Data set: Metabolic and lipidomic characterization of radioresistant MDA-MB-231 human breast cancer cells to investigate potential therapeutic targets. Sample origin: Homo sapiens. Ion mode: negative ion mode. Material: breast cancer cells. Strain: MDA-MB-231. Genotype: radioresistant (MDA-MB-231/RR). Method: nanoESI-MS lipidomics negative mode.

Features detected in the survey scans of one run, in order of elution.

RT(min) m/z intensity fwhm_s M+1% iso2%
0.20 807.0 4.6e3 2 - -
0.20 511.1 4.4e3 5 - -
0.20 809.9 4.0e3 3 - -
0.20 593.4 3.5e3 4 - -
0.20 721.6 3.3e3 6 - -
0.20 642.1 3.1e3 6 - -
0.20 1058.6 3.0e3 2 - -
0.20 1038.1 2.9e3 8 - -
0.20 1087.7 2.9e3 9 - -
0.20 639.2 2.7e3 11 - -
0.20 759.3 4.0e3 1 - -
0.20 597.6 3.8e3 3 - -
0.20 626.2 3.5e3 8 - -
0.20 776.6 3.4e3 10 60 -
0.20 844.4 3.3e3 6 - -
0.20 605.8 2.8e3 5 - -
0.20 818.5 6.2e3 1 - -
0.20 537.9 5.4e3 5 - -
0.20 749.6 4.1e3 9 - -
0.20 580.4 3.9e3 2 - -
0.20 1062.5 3.3e3 8 - -
0.20 639.8 3.2e3 2 - -
0.20 579.6 3.1e3 4 - -
0.20 805.2 3.0e3 2 - -
0.20 1085.1 3.0e3 4 86 -
0.20 633.9 2.8e3 6 - -
0.20 886.6 6.5e3 5 - -
0.20 863.6 4.9e3 6 - -
0.20 549.4 3.2e3 3 - -
0.21 610.9 6.2e3 4 - -
0.21 790.4 5.9e3 10 - -
0.21 509.0 4.5e3 7 47 -
0.21 775.6 4.2e3 6 61 -
0.21 552.0 3.5e3 4 - -
0.21 883.6 3.2e3 7 - -
0.21 1042.5 3.2e3 5 - -
0.21 810.4 3.6e3 8 - -
0.21 597.1 3.4e3 3 - -
0.21 1060.5 3.0e3 5 79 -
0.21 1064.2 3.0e3 2 - -
0.21 1038.5 3.0e3 3 - -
0.21 1040.8 2.9e3 1 - -
0.21 578.0 6.9e3 14 - -
0.21 568.4 5.1e3 2 - -
0.21 819.5 5.0e3 7 - -
0.21 616.9 4.5e3 14 - -
0.21 614.9 3.4e3 9 - -
0.21 597.7 3.1e3 1 - -
0.21 641.1 3.0e3 9 - -
0.21 1028.8 2.9e3 3 72 -
0.21 606.9 6.2e3 7 - -
0.21 607.9 6.0e3 8 - -
0.21 556.8 5.4e3 9 - -
0.21 549.9 3.9e3 3 - -
0.21 831.8 3.2e3 6 - -
0.21 576.2 3.1e3 2 - -
0.21 773.5 2.7e3 11 - -
0.21 748.6 6.5e3 8 - -
0.21 761.0 5.6e3 7 64 -
0.21 783.9 4.6e3 5 - -
0.21 551.1 4.4e3 8 - -
0.21 790.6 4.2e3 1 - -
0.21 762.5 4.1e3 3 - -
0.21 885.1 3.8e3 2 - -
0.21 1065.9 3.5e3 10 - -
0.21 540.1 3.3e3 9 - -
0.21 550.9 3.1e3 2 - -
0.21 577.5 2.8e3 1 - -
0.21 1013.7 2.7e3 1 - -
0.21 887.0 2.7e3 1 - -
0.22 561.0 6.8e3 8 - -
0.22 611.1 6.7e3 6 - -
0.22 785.0 5.0e3 5 - -
0.22 510.8 4.0e3 2 - -
0.22 1068.6 3.3e3 6 - -
0.22 719.5 4.2e3 4 - -
0.22 693.7 3.3e3 2 - -
0.22 589.1 3.3e3 3 - -
0.22 804.4 3.3e3 4 - -
0.22 1036.3 2.8e3 4 93 -
0.22 886.5 6.1e3 4 - -
0.22 818.4 6.1e3 5 - -
0.22 863.6 4.4e3 8 66 -
0.22 750.6 3.7e3 6 64 -
0.22 762.2 3.1e3 2 - -
0.22 817.4 2.8e3 2 - -
0.22 567.7 3.9e3 2 - -
0.22 833.5 3.8e3 15 - -
0.22 758.7 3.7e3 8 - -
0.22 766.7 3.5e3 2 - -
0.22 764.5 3.3e3 5 70 -
0.22 611.9 6.0e3 6 - -
0.22 590.0 5.0e3 8 - -
0.22 582.1 5.0e3 2 - -
0.22 1064.7 3.7e3 8 - -
0.22 809.9 3.7e3 4 - -
0.22 1067.0 3.7e3 9 - -
0.22 1068.5 3.5e3 7 - -
0.23 561.4 6.8e3 9 - -
0.23 617.1 4.4e3 1 46 -
0.23 578.6 4.1e3 2 - -
0.23 598.4 4.0e3 4 - -
0.23 630.1 3.8e3 6 - -
0.23 626.1 3.4e3 6 - -
0.23 718.6 5.7e3 4 - -
0.23 791.5 3.8e3 3 - -
0.23 596.8 3.4e3 3 - -
0.23 861.8 3.0e3 1 - -
0.23 789.6 6.1e3 2 - -
0.23 511.4 3.6e3 2 - -
0.23 549.9 3.5e3 1 - -
0.23 641.8 2.8e3 10 - -
0.23 864.2 2.7e3 1 - -
0.23 615.9 6.5e3 4 - -
0.23 750.6 3.6e3 13 - -
0.23 599.2 3.2e3 9 - -
0.24 718.6 5.1e3 1 - -
0.24 567.8 4.7e3 3 40 -
0.24 538.6 3.5e3 4 - -
0.24 624.1 3.3e3 9 - -
0.24 861.6 3.3e3 7 - -
0.24 865.5 2.9e3 6 - -
0.24 548.4 2.8e3 3 - -
0.24 693.4 2.8e3 5 - -
0.24 560.1 4.7e3 4 - -
0.24 722.6 3.6e3 3 - -
0.24 613.5 3.5e3 2 - -
0.24 776.7 3.3e3 2 - -
0.24 1012.6 3.0e3 13 - -
0.24 610.6 6.6e3 2 - -
0.24 785.1 6.1e3 4 - -
0.24 807.0 5.2e3 3 - -
0.24 766.5 3.6e3 13 - -
0.24 626.4 3.5e3 6 - -
0.24 745.5 3.2e3 2 - -
0.24 568.2 6.3e3 4 50 -
0.24 613.0 5.1e3 9 - -
0.24 806.4 4.7e3 5 - -
0.24 576.2 3.9e3 3 - -
0.24 783.6 3.0e3 5 - -
0.24 1069.5 2.8e3 11 - -
0.24 887.6 6.4e3 7 57 -
0.24 808.2 5.1e3 1 - -
0.24 591.1 3.5e3 5 - -
0.24 577.4 2.9e3 1 - -
0.25 534.7 6.6e3 1 - -
0.25 615.9 6.3e3 7 - -
0.25 789.9 4.8e3 1 - -
0.25 764.5 3.1e3 6 - -
0.25 1041.3 2.9e3 10 - -
0.25 1041.7 2.9e3 12 84 -
0.25 744.6 2.8e3 9 - -
0.25 808.3 6.2e3 10 - -
0.25 534.3 3.3e3 1 - -
0.25 792.4 2.8e3 9 - -
0.25 588.0 5.5e3 5 58 -
0.25 592.1 5.5e3 4 - -
0.25 579.2 3.5e3 11 - -
0.25 722.5 3.4e3 7 56 -
0.25 761.3 6.2e3 6 53 -
0.25 618.1 3.3e3 6 - -
0.25 607.4 5.6e3 13 - -
0.25 567.2 4.3e3 2 - -
0.25 719.6 4.1e3 5 - -
0.25 1065.4 3.2e3 3 - -
0.25 792.4 3.1e3 5 - -
0.25 806.2 3.1e3 2 - -
0.26 760.8 6.0e3 3 - -
0.26 808.5 5.2e3 5 - -
0.26 511.1 4.2e3 2 - -
0.26 549.0 2.9e3 5 - -
0.26 536.1 6.7e3 2 - -
0.26 748.7 6.3e3 3 - -
0.26 593.0 3.6e3 4 - -
0.26 721.5 3.5e3 7 - -
0.26 1065.7 3.5e3 5 - -
0.26 641.4 3.2e3 18 - -
0.26 832.1 3.1e3 10 - -
0.26 831.8 2.9e3 21 - -
0.26 766.6 3.9e3 4 - -
0.26 762.4 3.8e3 8 - -
0.26 746.5 3.2e3 10 - -
0.26 1012.7 2.8e3 4 - -
0.26 590.2 5.3e3 11 - -
0.26 616.6 4.7e3 7 - -
0.26 509.1 4.4e3 8 - -
0.26 1066.4 3.6e3 4 - -
0.26 834.2 3.1e3 2 - -
0.27 538.1 5.2e3 10 - -
0.27 836.5 4.2e3 6 - -
0.27 634.2 4.0e3 2 - -
0.27 816.2 3.0e3 12 - -
0.27 582.8 6.6e3 12 - -
0.27 583.4 6.1e3 9 - -
0.27 761.4 5.9e3 2 64 -
0.27 559.3 5.7e3 4 - -
0.27 556.9 4.7e3 8 - -
0.27 597.2 4.2e3 4 - -
0.27 809.6 4.1e3 2 - -
0.27 1040.2 3.7e3 6 - -
